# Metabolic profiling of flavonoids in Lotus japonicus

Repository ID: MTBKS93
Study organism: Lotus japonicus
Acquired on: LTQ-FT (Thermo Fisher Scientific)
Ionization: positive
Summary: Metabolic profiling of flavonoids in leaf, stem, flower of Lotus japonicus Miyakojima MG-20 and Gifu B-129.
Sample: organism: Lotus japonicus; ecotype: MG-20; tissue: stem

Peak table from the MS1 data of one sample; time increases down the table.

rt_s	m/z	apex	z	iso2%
2407	965.4560	2.3e4	2	-
2410	817.2236	4.1e4	1	-
2411	252.2180	9.4e4	-	-
2411	414.0181	4.4e4	1	55
2411	300.2029	2.3e4	-	-
2412	250.2103	5.0e4	-	-
2415	250.2104	5.0e4	-	-
2416	673.1144	3.3e4	1	-
2417	633.1825	1.1e5	1	-
2418	366.1773	3.3e4	-	-
2418	729.2796	2.6e4	1	-
2418	273.1132	2.4e4	-	-
2418	345.5904	2.2e4	2	-
2419	267.2371	4.2e4	-	-
2419	668.2339	1.9e4	-	-
2420	1122.3266	5.9e4	1	24
2420	1117.3713	5.1e4	1	-
2420	533.1317	5.0e4	1	-
2420	581.6311	2.8e4	2	-
2420	792.2506	2.1e4	-	-
2420	569.6479	4.4e4	2	-
2422	366.1774	5.7e4	1	-
2423	271.1854	2.5e4	-	-
2424	252.2179	1.0e5	1	-
2424	295.2685	7.0e4	-	-
2424	371.1329	4.0e4	-	-
2424	261.1319	3.3e4	-	-
2424	305.1583	2.9e4	-	-
2424	449.1098	2.0e4	-	-
2425	344.2294	2.3e4	-	-
2427	267.2370	4.2e4	-	-
2427	947.3246	3.7e4	1	-
2430	295.2684	7.1e4	1	-
2430	294.2614	2.3e4	-	-
2433	284.2079	3.6e4	-	-
2434	720.2935	7.5e4	1	-
2434	458.1678	5.6e4	1	-
2434	250.2104	5.4e4	-	-
2434	549.1267	2.0e4	-	-
2435	272.1924	7.5e4	-	-
2437	252.2179	1.0e5	-	-
2437	261.1319	2.9e4	-	-
2440	1107.5660	4.6e4	1	-
2442	844.2709	7.3e4	1	13
2443	393.1463	2.3e4	-	-
2444	681.2803	6.0e4	1	-
2444	687.2672	4.0e4	1	-
2444	332.6433	2.8e4	2	-
2445	533.2255	4.6e4	1	-
2445	667.2269	4.3e4	1	-
2445	684.2532	3.5e4	1	-
2445	689.2091	2.2e4	-	-
2448	959.5278	1.1e5	1	16
2448	689.2891	4.5e4	2	-
2448	250.2104	5.9e4	-	-
2448	267.2370	4.2e4	-	-
2448	261.1319	3.5e4	-	-
2449	801.2284	2.5e4	1	-
2449	682.2378	2.3e4	-	-
2451	252.2179	9.6e4	-	-
2451	506.3670	2.3e4	-	-
2454	787.2125	5.7e4	1	-
2454	271.1855	2.9e4	-	-
2457	612.2067	1.3e5	1	-
2458	629.2335	4.7e4	1	-
2458	634.1889	3.0e4	1	-
2460	945.5125	2.4e4	1	-
2460	682.2827	2.1e4	-	-
2461	252.2180	9.4e4	-	-
2461	295.2685	7.2e4	-	-
2462	687.2676	2.1e4	-	-
2463	815.2808	2.3e4	1	-
2464	272.1924	7.8e4	-	-
2464	681.2805	2.9e4	-	-
2465	267.2375	3.9e4	-	-
2465	261.1319	3.5e4	-	-
2465	689.2830	2.7e4	1	-
2466	376.0341	2.7e4	-	-
2467	410.1464	4.9e4	1	-
2468	250.2104	5.1e4	-	-
2468	427.1729	2.2e4	-	-
2469	295.2684	7.1e4	-	-
2470	378.0311	2.6e4	-	-
2473	748.2675	8.6e4	1	10
2473	481.2066	4.0e4	1	-
2473	641.2838	3.6e4	1	-
2473	526.2209	2.8e4	1	-
2473	476.2513	6.6e4	1	-
2473	271.1855	2.9e4	-	-
2474	295.2686	7.4e4	1	-
2476	536.2365	1.1e5	1	-
2476	252.2179	1.0e5	-	-
2476	541.1920	6.2e4	1	-
2476	250.2104	5.3e4	-	-
2478	267.2371	4.9e4	-	-
2478	805.2964	3.1e4	1	-
2479	627.2893	3.2e4	1	-
2479	587.1791	2.2e4	-	-
2480	272.1925	7.6e4	-	-
2480	378.0312	2.9e4	-	-
2481	284.2079	4.2e4	1	-
2482	252.2179	1.0e5	-	-
2483	945.5118	2.9e4	1	-
2483	713.2328	2.1e4	-	-
2484	250.2104	5.3e4	-	-
2484	682.2816	2.2e4	2	-
2485	344.2294	2.6e4	-	-
2486	926.2778	2.7e4	1	-
2486	300.2029	2.3e4	-	-
2487	947.3243	2.3e4	1	-
2488	681.2582	2.3e4	1	-
2488	252.2180	1.1e5	-	-
2488	250.2104	5.6e4	-	-
2488	771.2177	4.3e4	1	-
2491	617.4082	2.3e4	1	-
2492	689.2832	5.4e4	1	-
2493	261.1319	3.4e4	-	-
2494	294.2613	2.6e4	-	-
2495	971.3249	6.5e4	1	16
2495	1007.3625	6.2e4	1	15
2495	457.2090	3.9e4	-	-
2495	948.3488	1.9e4	1	-
2496	652.2274	2.9e4	1	-
2497	635.2008	3.5e4	1	-
2497	606.2788	2.1e4	-	-
2498	271.1844	2.2e4	-	-
2500	700.2852	1.0e5	1	-
2500	328.2344	2.9e4	-	-
2501	683.2586	9.7e4	1	-
2501	705.2406	4.3e4	1	-
2501	305.1584	2.9e4	-	-
2501	519.2099	2.2e4	-	-
2503	815.2809	7.8e4	1	12
2503	378.0312	2.5e4	-	-
2503	271.1854	2.1e4	-	-
2505	850.3184	2.6e4	-	-
2506	718.2568	1.2e5	1	8
2506	261.1320	3.4e4	-	-
2506	524.1901	3.2e4	1	-
2506	328.2343	3.0e4	-	-
2508	284.2079	4.0e4	-	-
2511	532.1621	3.4e4	2	-
2512	748.2677	8.4e4	1	-
2513	1042.3988	6.0e4	1	22
2513	1047.3547	4.2e4	1	-
2514	1118.7313	2.4e4	-	-
2514	959.3402	2.2e4	-	-
2514	589.1948	2.1e4	1	-
2515	250.2104	5.2e4	-	-
2515	989.3511	5.2e4	1	15
2515	261.1320	3.2e4	-	-
2515	376.0342	3.2e4	-	-
2517	284.2079	4.5e4	1	-
2517	267.2371	4.2e4	-	-
2517	608.2948	3.6e4	-	-
2517	1009.3685	2.3e4	-	-
2517	459.2246	9.7e4	1	-
2517	328.2343	3.3e4	-	-
2517	613.2500	2.8e4	1	-
2517	305.1583	2.7e4	-	-
2518	591.2680	2.6e4	1	-
2519	674.1207	5.1e4	-	-
2519	676.1178	2.9e4	-	-
2520	306.1040	3.2e4	2	-
2520	306.1053	3.0e4	2	-
2520	883.3668	2.0e4	1	-
2521	594.1962	4.7e4	-	-
2522	325.5802	2.5e4	-	-
2523	284.2079	4.2e4	-	-
2525	252.2179	1.2e5	-	-
2526	272.1925	7.5e4	-	-
2527	300.2029	2.2e4	-	-
2528	641.2112	7.7e4	1	-
2528	294.2613	2.9e4	1	-
2530	376.0341	3.2e4	-	-
2530	328.2344	3.2e4	-	-
2530	378.0312	2.9e4	1	33
2530	557.2261	2.0e4	-	-
2531	252.2180	1.2e5	-	-
2532	1007.3624	1.2e5	1	20
2533	532.1622	2.9e4	2	-
2534	272.1924	7.1e4	-	-
2534	250.2104	5.5e4	-	-
2534	1042.3989	5.1e4	1	23
2534	989.3516	3.7e4	1	19
2534	1047.3547	3.3e4	1	-
2534	665.2113	2.0e4	1	-
2535	570.2423	2.2e4	-	-
2536	295.2685	8.6e4	-	-
2536	305.1584	2.6e4	-	-
2538	252.2179	1.3e5	-	-
2539	295.2684	9.3e4	1	-
2539	284.2079	4.3e4	-	-
2540	688.2459	1.0e5	1	7
2540	261.1319	3.0e4	-	-
2541	250.2104	5.2e4	-	-
2544	718.2567	7.2e4	1	-
2544	328.2344	3.1e4	-	-
2544	524.1900	3.0e4	-	-
2544	609.2692	2.0e4	-	-
